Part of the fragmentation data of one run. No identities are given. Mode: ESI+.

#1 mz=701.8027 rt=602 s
#m/z	Rel. Int.
90.979	5
158.965	16
184.074	4
226.954	53
294.944	4
309.282	4
362.932	9
365.140	6
499.370	3
543.395	3
587.424	4
601.387	2
601.705	4
631.443	3
632.449	2
634.454	3
675.495	3
698.476	3
698.571	3
699.490	5
699.977	3
701.801	100

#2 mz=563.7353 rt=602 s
#m/z	Rel. Int.
90.978	18
157.107	8
158.965	38
175.135	10
226.956	100
313.200	13
351.231	8
371.246	9
380.249	7
389.256	21
409.278	13
438.297	14
438.797	7
447.301	25
467.320	13
496.339	13
496.843	9
505.346	9
560.536	7
560.712	8
561.358	8
561.413	22

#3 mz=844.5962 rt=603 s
#m/z	Rel. Int.
117.092	1
186.127	1
447.298	1
505.343	1
563.382	1
621.428	1
679.470	1
737.514	1
844.597	100

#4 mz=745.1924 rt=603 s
#m/z	Rel. Int.
226.955	1
380.255	1
389.262	1
409.274	2
438.297	2
438.792	1
447.302	1
467.320	1
467.816	1
496.340	1
505.344	1
525.360	1
525.859	1
554.886	1
583.398	1
621.430	1
701.796	1
725.508	2
725.846	3
726.182	2
726.514	1
745.193	100

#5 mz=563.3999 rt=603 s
#m/z	Rel. Int.
90.977	37
117.091	24
158.966	70
175.134	12
186.129	11
226.954	100
313.204	11
331.216	11
371.244	14
380.257	21
380.757	11
389.260	45
409.275	31
409.770	16
438.289	30
447.300	39
467.315	14
496.346	15
496.838	11
505.344	22
525.358	12
561.403	25

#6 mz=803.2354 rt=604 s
#m/z	Rel. Int.
226.953	3
438.299	1
447.300	1
467.820	1
496.331	1
505.338	1
525.357	1
554.386	2
679.478	1
737.512	1
744.858	3
745.191	5
745.531	3
745.856	2
746.199	1
795.550	1
799.538	2
799.760	2
800.020	5
800.266	2
800.541	1
803.235	100

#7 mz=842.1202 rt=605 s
#m/z	Rel. Int.
117.092	76
157.107	50
157.122	37
175.135	64
186.126	62
226.954	83
233.177	38
244.169	39
362.929	35
389.257	72
447.301	91
505.341	100
563.385	89
621.429	99
622.426	41
679.472	89
680.472	38
737.511	85
738.524	33
795.560	57
796.563	31
839.572	39

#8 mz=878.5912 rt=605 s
#m/z	Rel. Int.
226.953	2
843.589	5
844.090	4
844.496	3
844.597	100
845.099	88
845.599	50
846.101	21
846.603	5

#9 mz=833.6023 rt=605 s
#m/z	Rel. Int.
99.081	7
115.077	7
117.092	12
157.123	7
175.135	11
186.126	9
226.956	12
389.256	12
447.299	20
505.343	13
563.384	14
621.427	14
622.428	7
679.471	17
680.477	7
737.512	9
795.555	8
829.574	21
830.074	100
830.576	61
831.075	22
831.574	9

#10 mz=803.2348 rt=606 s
#m/z	Rel. Int.
226.955	3
380.250	1
409.272	2
467.317	2
496.342	2
554.380	1
679.477	1
737.514	1
744.858	5
745.193	5
745.525	5
745.856	2
789.262	1
799.514	2
799.550	3
799.755	2
800.014	2
800.058	2
800.266	2
800.534	2
801.039	1
803.235	100

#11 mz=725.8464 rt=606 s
#m/z	Rel. Int.
175.137	2
216.923	3
226.956	4
252.879	2
342.233	1
381.256	2
409.269	3
438.280	2
701.466	5
701.797	2
722.481	2
722.724	4
722.820	1
722.965	2
723.469	3
723.712	2
723.868	2
723.952	1
724.006	3
724.268	7
725.846	100

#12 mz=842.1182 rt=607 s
#m/z	Rel. Int.
117.092	56
157.123	41
175.135	30
186.126	44
226.954	94
313.206	29
331.213	32
362.933	46
389.259	61
430.923	33
447.300	59
505.343	82
563.385	67
564.388	31
621.425	100
622.433	35
679.471	76
680.469	34
737.513	44
795.552	59
796.552	24
842.108	25

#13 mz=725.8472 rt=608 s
#m/z	Rel. Int.
117.093	2
158.967	6
175.134	3
216.922	2
226.954	7
371.249	2
438.298	2
467.320	3
722.474	5
722.713	7
722.960	4
723.228	2
723.475	3
723.591	3
724.003	5
724.261	6
725.844	100

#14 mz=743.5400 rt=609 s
#m/z	Rel. Int.
371.247	39
380.255	67
380.751	40
389.264	39
409.276	78
429.290	36
438.291	100
438.792	68
447.299	81
467.315	79
467.819	45
496.335	85
496.839	68
505.344	66
525.359	59
554.380	44
554.884	37
621.424	69
679.474	70
725.496	62
725.848	46
737.508	57

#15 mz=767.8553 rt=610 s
#m/z	Rel. Int.
158.966	2
226.954	17
362.931	5
744.751	3
744.857	83
745.062	2
745.193	100
745.527	66
745.859	36
746.197	15
746.521	4
755.988	2
764.542	4
765.523	2

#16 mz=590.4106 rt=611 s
#m/z	Rel. Int.
117.093	1
264.273	1
337.111	1
389.249	1
447.304	1
505.347	1
569.386	1
571.066	1
587.557	2
588.410	1
588.565	1
588.730	1
588.908	1
590.410	100

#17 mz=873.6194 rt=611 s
#m/z	Rel. Int.
117.092	1
186.129	1
226.955	1
447.299	1
505.347	1
563.384	1
621.428	1
679.467	1
737.505	1
803.574	1
844.597	2
845.098	2
853.585	1
871.591	1
872.112	1
873.618	100

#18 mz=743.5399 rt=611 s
#m/z	Rel. Int.
117.093	23
226.955	39
380.252	52
389.254	33
409.275	100
409.774	26
438.293	69
438.794	46
447.291	42
467.316	69
467.815	27
496.340	46
496.840	37
505.340	36
525.360	51
554.381	36
563.384	27
583.403	38
621.432	29
679.471	48
725.848	26
737.510	45

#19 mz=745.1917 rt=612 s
#m/z	Rel. Int.
380.252	1
389.259	1
409.275	1
438.294	1
438.799	1
447.299	1
467.319	1
467.820	1
496.336	1
525.361	1
554.381	1
554.886	1
563.384	1
583.401	1
621.429	1
679.473	1
737.513	1
745.191	100

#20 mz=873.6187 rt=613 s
#m/z	Rel. Int.
117.092	1
186.126	1
226.954	1
389.257	1
447.300	1
505.341	1
563.387	1
621.423	1
679.469	1
737.513	1
795.551	1
872.107	1
873.617	100

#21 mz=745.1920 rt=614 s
#m/z	Rel. Int.
117.092	1
175.134	1
380.251	1
389.256	1
409.274	1
409.773	1
438.296	1
438.795	1
447.299	1
467.315	1
467.820	1
496.336	1
496.844	1
505.340	1
525.361	1
525.859	1
554.382	1
583.403	1
621.423	1
679.470	1
737.514	1
745.192	100

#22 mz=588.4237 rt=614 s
#m/z	Rel. Int.
157.103	30
158.968	35
226.955	31
331.216	51
389.256	63
409.277	32
438.299	55
447.299	100
467.314	27
496.344	32
505.341	63
563.381	32

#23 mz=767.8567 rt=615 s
#m/z	Rel. Int.
226.954	13
362.930	3
744.857	89
745.191	100
745.526	63
745.860	34
746.198	13
746.529	5
764.200	3
764.535	4

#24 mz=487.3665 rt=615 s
#m/z	Rel. Int.
90.976	13
158.966	9
216.926	7
217.084	4
226.955	6
240.921	3
484.460	5
485.349	5
485.465	4
485.795	3
487.367	100

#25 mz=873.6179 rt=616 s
#m/z	Rel. Int.
186.127	1
389.256	1
447.299	1
505.341	1
563.382	1
621.425	1
679.469	1
737.509	1
873.617	100

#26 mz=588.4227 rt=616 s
#m/z	Rel. Int.
117.092	25
313.203	27
331.214	30
371.245	27
380.253	33
389.257	68
409.274	49
438.297	47
447.298	100
467.313	28
467.815	26
505.341	60
525.356	27
563.384	58
564.385	25

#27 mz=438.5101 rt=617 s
#m/z	Rel. Int.
437.238	3
438.509	100

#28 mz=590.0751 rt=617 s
#m/z	Rel. Int.
447.298	1
590.075	100

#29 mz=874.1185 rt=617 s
#m/z	Rel. Int.
447.301	1
505.343	1
563.385	1
621.425	1
679.467	1
737.511	1
872.611	4
874.119	100

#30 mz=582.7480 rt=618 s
#m/z	Rel. Int.
117.093	45
157.105	22
226.953	20
313.208	28
331.214	20
342.225	20
351.229	22
371.241	26
380.252	36
389.254	56
409.275	59
409.780	36
438.295	37
438.798	21
445.282	22
447.301	100
467.315	49
496.339	36
505.342	28
563.388	28
580.059	43
580.395	60

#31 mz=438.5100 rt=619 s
#m/z	Rel. Int.
135.002	2
175.034	3
435.274	2
436.276	4
436.407	3
438.511	100

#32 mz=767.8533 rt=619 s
#m/z	Rel. Int.
158.967	3
226.955	13
362.929	3
744.856	94
745.192	100
745.526	60
745.861	35
746.192	16
746.528	7
746.858	3
764.203	5
764.541	6
764.875	5
765.207	3

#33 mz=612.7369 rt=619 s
#m/z	Rel. Int.
90.978	3
158.966	4
203.077	2
216.927	5
226.957	3
270.984	3
337.111	3
589.397	3
589.732	2
590.076	85
590.343	4
590.409	100
590.742	57
591.080	21
591.412	5
609.303	2
609.423	31
609.757	53
610.089	32
610.422	11
610.757	5
610.955	3

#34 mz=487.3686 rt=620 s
#m/z	Rel. Int.
90.978	9
158.966	11
161.020	3
216.925	3
217.086	4
218.921	4
226.955	8
484.458	5
485.353	9
485.415	2
485.461	4
487.368	100

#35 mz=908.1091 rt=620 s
#m/z	Rel. Int.
226.954	6
362.931	4
430.920	3
873.114	2
873.618	100
874.120	89
874.622	48
875.122	23
875.621	8
904.646	2

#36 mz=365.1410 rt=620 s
#m/z	Rel. Int.
90.977	58
105.036	3
129.989	3
158.966	34
161.021	3
226.956	13
243.103	6
363.219	5
365.140	100

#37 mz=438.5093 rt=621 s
#m/z	Rel. Int.
261.111	2
270.321	2
436.278	2
438.511	100

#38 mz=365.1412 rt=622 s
#m/z	Rel. Int.
90.977	67
105.035	3
129.988	3
158.966	48
184.890	4
226.955	11
243.097	5
349.204	3
363.185	4
363.219	3
365.141	100

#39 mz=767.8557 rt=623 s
#m/z	Rel. Int.
158.966	2
226.954	13
362.931	3
744.857	97
745.192	100
745.527	76
745.861	36
746.193	16
746.530	7
746.863	2
764.207	7
764.540	16
764.872	13
765.209	5
765.538	4

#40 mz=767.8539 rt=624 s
#m/z	Rel. Int.
226.953	11
362.933	3
744.857	88
745.191	100
745.527	65
745.859	28
746.198	16
746.533	7
764.202	13
764.539	17
764.872	15
765.210	5
765.536	3

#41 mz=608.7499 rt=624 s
#m/z	Rel. Int.
117.093	3
129.987	4
226.954	7
233.177	3
265.965	8
380.249	4
389.261	6
409.272	4
438.297	4
447.304	4
505.335	4
563.379	5
590.070	6
590.410	5
605.438	4
608.749	100

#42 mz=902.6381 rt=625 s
#m/z	Rel. Int.
117.093	1
157.124	1
175.135	1
186.127	1
226.954	3
331.218	1
362.932	1
389.255	1
430.917	1
447.297	1
505.338	1
563.386	1
621.426	1
679.473	1
737.508	1
795.558	1
873.615	3
874.121	4
874.620	1
900.145	1
900.621	1
902.638	100

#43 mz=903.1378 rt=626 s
#m/z	Rel. Int.
175.134	1
226.955	2
362.932	1
430.920	1
447.300	1
505.336	1
563.384	1
621.426	1
679.471	1
737.518	1
795.553	1
873.612	1
901.631	9
903.139	100

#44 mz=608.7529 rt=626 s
#m/z	Rel. Int.
129.990	3
158.965	4
226.956	5
265.965	5
331.212	3
337.108	3
371.245	3
380.251	3
389.256	5
409.271	4
438.295	3
447.299	6
467.318	4
496.338	3
505.342	5
563.386	5
608.749	100

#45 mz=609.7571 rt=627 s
#m/z	Rel. Int.
447.299	1
609.757	100

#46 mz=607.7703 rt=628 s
#m/z	Rel. Int.
90.977	40
117.091	62
129.987	54
226.955	45
313.203	60
380.250	40
389.252	93
438.297	49
447.296	99
448.303	42
467.314	50
505.344	74
563.385	100
605.424	41

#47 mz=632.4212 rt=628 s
#m/z	Rel. Int.
90.977	4
158.966	15
226.954	30
337.108	2
362.928	2
608.752	6
609.088	5
609.422	81
609.758	100
610.091	62
610.426	27
610.761	8
611.086	2

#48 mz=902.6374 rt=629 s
#m/z	Rel. Int.
117.092	1
389.256	1
447.296	1
505.343	1
563.385	1
621.425	1
679.467	1
737.516	1
795.548	1
902.638	100

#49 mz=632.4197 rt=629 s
#m/z	Rel. Int.
90.977	4
158.966	10
226.954	26
608.750	7
609.084	4
609.422	92
609.757	100
610.093	58
610.424	27
610.760	7
629.101	3

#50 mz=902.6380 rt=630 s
#m/z	Rel. Int.
226.954	1
447.299	1
505.342	1
563.384	1
621.427	1
679.472	1
737.506	1
902.637	100

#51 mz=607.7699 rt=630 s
#m/z	Rel. Int.
158.965	35
175.135	34
313.204	40
331.213	47
351.227	33
380.253	67
389.255	80
409.274	72
409.774	37
438.292	51
447.300	100
467.315	46
496.339	39
505.340	82
563.382	65

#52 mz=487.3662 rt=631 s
#m/z	Rel. Int.
90.977	8
129.989	4
158.966	13
216.923	11
217.085	3
226.952	6
337.108	3
484.458	4
485.359	5
487.366	100

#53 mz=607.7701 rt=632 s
#m/z	Rel. Int.
117.092	37
129.990	31
175.135	29
265.966	37
313.203	33
380.249	53
380.754	28
389.256	92
409.271	47
409.773	27
438.292	59
447.297	100
467.315	58
496.339	30
505.338	59
563.380	70
605.443	31

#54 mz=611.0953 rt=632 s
#m/z	Rel. Int.
609.086	2
609.422	100

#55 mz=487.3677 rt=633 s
#m/z	Rel. Int.
80.948	2
90.976	9
129.987	3
158.966	10
216.926	11
217.084	3
226.955	8
485.343	4
487.366	100

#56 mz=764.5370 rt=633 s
#m/z	Rel. Int.
158.965	2
216.923	5
226.954	11
409.270	3
438.297	2
727.523	4
740.158	2
744.858	84
745.077	2
745.192	99
745.523	60
745.859	32
746.195	10
746.529	4
764.537	100

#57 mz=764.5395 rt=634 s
#m/z	Rel. Int.
158.968	2
216.925	4
226.954	8
354.897	2
727.529	1
740.488	1
744.719	2
744.855	65
745.190	63
745.346	2
745.395	1
745.526	47
745.761	2
745.860	21
746.192	9
746.521	3
764.538	100

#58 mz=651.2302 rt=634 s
#m/z	Rel. Int.
158.967	3
226.956	6
337.109	100
338.113	23
339.118	2
609.422	4
609.758	8
610.088	2
628.767	5
629.105	5
629.439	4
648.472	6
649.462	5

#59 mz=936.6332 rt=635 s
#m/z	Rel. Int.
226.955	8
362.930	2
902.532	4
902.641	100
903.141	88
903.640	52
904.136	28
904.641	9
905.148	3
932.656	9
933.158	5
933.675	2

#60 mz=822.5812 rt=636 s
#m/z	Rel. Int.
226.954	7
409.270	1
438.305	2
438.795	2
496.329	2
525.355	2
583.409	2
640.434	1
641.444	1
744.858	2
745.181	1
745.528	2
764.205	3
764.539	5
764.869	3
795.562	1
802.902	6
803.236	7
803.568	4
803.902	4
819.584	1
822.581	100

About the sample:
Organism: Homo sapiens
MS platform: impact
Extract: methanol-water (1:1)
Method: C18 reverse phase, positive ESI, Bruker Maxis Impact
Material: feces
Clinical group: healthy
Data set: SEED Grants - - Fecal
